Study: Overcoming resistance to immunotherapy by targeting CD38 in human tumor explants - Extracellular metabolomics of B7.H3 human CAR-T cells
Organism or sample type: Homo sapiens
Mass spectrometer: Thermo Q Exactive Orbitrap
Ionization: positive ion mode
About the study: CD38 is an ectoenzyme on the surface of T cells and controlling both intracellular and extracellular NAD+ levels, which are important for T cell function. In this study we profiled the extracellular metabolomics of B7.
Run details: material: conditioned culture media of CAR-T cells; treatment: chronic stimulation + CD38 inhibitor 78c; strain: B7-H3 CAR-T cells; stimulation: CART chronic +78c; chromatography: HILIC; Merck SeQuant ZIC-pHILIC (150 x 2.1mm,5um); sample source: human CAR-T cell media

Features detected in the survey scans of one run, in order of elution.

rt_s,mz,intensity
230,169.109,7.5e5
230,75.055,7.2e5
230,176.093,6.8e5
230,164.093,6.6e5
230,178.098,6.5e5
230,216.124,6.4e5
230,206.104,6.4e5
230,164.082,6.4e5
230,218.103,6.2e5
230,230.139,6.2e5
230,153.077,6.0e5
230,177.114,5.9e5
230,197.104,5.8e5
230,180.113,5.3e5
230,246.134,5.0e5
230,231.134,4.3e5
230,134.072,3.9e5
230,256.130,3.7e5
230,243.135,3.6e5
230,213.107,3.6e5
230,287.124,3.5e5
232,196.065,9.8e5
232,203.103,3.5e5
232,186.160,3.5e5
234,127.050,3.2e6
234,97.076,2.4e6
234,98.071,2.4e6
234,73.076,2.2e6
234,101.071,1.3e6
234,286.092,1.2e6
234,167.093,1.1e6
234,216.087,1.1e6
234,168.113,9.4e5
234,155.093,8.5e5
234,244.129,8.4e5
234,145.097,7.7e5
234,117.066,7.4e5
234,165.114,7.3e5
234,115.087,7.0e5
234,235.137,6.4e5
234,208.119,5.9e5
234,144.113,5.6e5
234,131.082,4.5e5
234,141.077,4.5e5
234,244.119,4.2e5
234,130.098,4.0e5
235,190.108,2.2e6
235,150.113,1.6e6
235,125.082,1.3e6
235,343.064,1.2e6
235,297.054,9.5e5
235,490.176,8.3e5
235,266.066,6.6e5
235,158.093,6.4e5
235,155.045,6.2e5
235,197.065,6.1e5
235,365.096,5.9e5
235,197.056,5.6e5
235,85.076,4.3e5
235,237.048,3.8e5
236,213.087,3.3e6
236,74.060,1.4e6
236,116.071,1.1e6
236,310.114,8.5e5
236,179.082,3.8e5
236,296.124,3.5e5
237,185.038,3.9e5
237,220.082,3.4e5
239,197.129,1.8e6
239,172.052,1.4e6
239,243.061,4.6e5
239,392.288,4.4e5
239,273.108,3.8e5
240,343.114,3.7e6
240,196.060,1.4e6
240,357.088,9.1e5
240,214.091,9.0e5
240,172.050,8.2e5
240,175.083,7.4e5
240,128.107,4.8e5
240,190.071,4.2e5
240,251.114,3.5e5
241,257.059,7.3e5
241,410.138,7.1e5
241,222.080,6.1e5
241,250.038,3.9e5
242,186.113,6.0e5
242,172.120,5.2e5
242,172.073,5.1e5
242,216.106,4.8e5
243,112.051,3.3e6
243,180.078,1.2e6
243,335.085,1.1e6
243,114.055,7.2e5
243,84.044,4.5e5
243,257.062,4.3e5
243,241.082,3.8e5
244,245.113,1.8e6
244,158.081,1.1e6
244,173.058,1.1e6
244,402.127,7.8e5
244,198.057,6.9e5
244,168.085,3.7e5
245,215.139,2.7e6
245,179.093,1.3e6
245,217.082,1.1e6
245,194.081,9.3e5
245,301.041,7.7e5
245,151.087,7.2e5
245,268.129,7.0e5
245,112.112,5.8e5
245,264.144,4.5e5
245,205.109,4.4e5
245,239.103,3.7e5
247,229.082,1.6e6
247,280.062,7.9e5
247,430.157,5.1e5
247,180.076,5.1e5
247,155.107,5.0e5
247,240.143,3.5e5
248,180.079,1.5e6
248,172.067,9.8e5
248,381.155,9.0e5
248,172.071,8.9e5
248,206.083,8.8e5
248,230.066,8.7e5
248,291.116,6.1e5
248,258.074,5.5e5
248,335.133,4.3e5
248,180.102,3.6e5
249,140.107,7.4e5
249,254.064,5.2e5
249,444.143,5.0e5
249,72.044,4.0e5
250,284.060,2.0e6
250,224.013,9.3e5
250,283.064,6.6e5
250,138.049,5.0e5
250,260.076,3.7e5
250,193.134,3.6e5
251,258.109,2.7e6
251,120.066,2.5e6
251,114.092,2.5e6
251,481.212,2.1e6
251,226.119,7.3e5
251,319.114,5.2e5
251,217.104,4.8e5
252,162.076,3.1e6
252,257.128,8.3e5
252,147.088,7.2e5
252,160.097,4.6e5
252,271.113,4.5e5
254,211.072,3.6e5
255,386.147,1.2e6
255,385.150,3.5e5
256,137.082,1.6e6
256,227.103,1.4e6
256,97.076,1.1e6
256,151.098,9.7e5
256,180.093,9.6e5
256,193.109,7.8e5
256,141.102,7.1e5
256,490.121,6.7e5
256,445.126,6.2e5
256,217.119,5.2e5
256,472.110,4.5e5
256,203.053,4.4e5
256,197.104,4.4e5
256,152.093,4.4e5
256,192.087,4.3e5
256,259.112,4.2e5
256,194.104,4.2e5
256,145.097,4.2e5
256,153.077,3.7e5
257,368.136,1.8e6
257,98.071,1.5e6
257,134.118,1.3e6
257,101.071,9.0e5
257,102.055,7.5e5
257,100.076,7.1e5
257,307.026,5.6e5
257,367.140,4.8e5
257,533.200,4.2e5
257,180.151,3.9e5
257,489.124,3.8e5
257,182.081,3.5e5
258,228.087,1.1e6
258,301.075,4.9e5
258,331.130,3.6e5
259,302.071,2.1e6
259,250.092,1.9e6
259,222.087,1.3e6
259,440.149,1.0e6
259,408.167,8.8e5
259,142.050,8.0e5
259,362.126,4.0e5
259,484.212,3.6e5
259,111.044,3.6e5
260,157.050,2.2e6
260,532.197,1.5e6
